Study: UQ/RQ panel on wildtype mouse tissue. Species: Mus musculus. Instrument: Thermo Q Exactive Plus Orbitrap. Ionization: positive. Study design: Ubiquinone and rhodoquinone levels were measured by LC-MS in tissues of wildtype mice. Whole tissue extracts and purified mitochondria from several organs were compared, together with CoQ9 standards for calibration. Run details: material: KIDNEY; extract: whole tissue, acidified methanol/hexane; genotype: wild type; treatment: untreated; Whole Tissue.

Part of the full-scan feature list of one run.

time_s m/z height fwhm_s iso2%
311 662.536 1.9e4 2 -
312 837.756 5.2e4 6 -
312 816.694 2.2e4 6 -
312 808.707 4.7e4 10 -
312 858.708 4.0e4 7 -
312 810.734 3.4e4 10 -
312 934.705 3.3e4 7 -
312 801.700 2.3e4 4 -
312 828.555 2.3e4 4 -
312 901.745 1.9e4 2 -
313 928.765 5.1e4 17 -
313 961.715 1.9e4 6 -
313 782.554 1.7e4 9 -
313 819.589 1.7e4 2 -
314 903.751 4.3e4 20 -
314 929.751 3.6e4 16 -
314 811.713 2.8e4 9 -
314 876.761 6.6e4 10 -
314 902.771 6.1e4 7 -
314 809.727 2.8e4 7 -
314 956.789 2.6e4 16 -
314 799.645 2.4e4 4 -
314 704.518 2.1e4 81 -
314 600.608 1.9e4 89 -
315 963.672 6.5e4 4 -
315 932.807 5.5e4 18 -
315 850.748 4.7e4 10 -
315 877.751 4.6e4 12 -
315 930.765 4.2e4 7 -
315 964.692 3.7e4 4 -
315 812.684 3.5e4 6 -
315 926.764 3.1e4 14 -
315 799.656 2.5e4 5 -
315 966.836 2.3e4 6 -
315 662.645 2.2e4 6 -
315 846.739 2.1e4 7 -
315 965.682 1.9e4 4 -
315 806.736 1.8e4 6 -
315 612.506 1.7e4 57 -
315 644.621 4.2e4 6 -
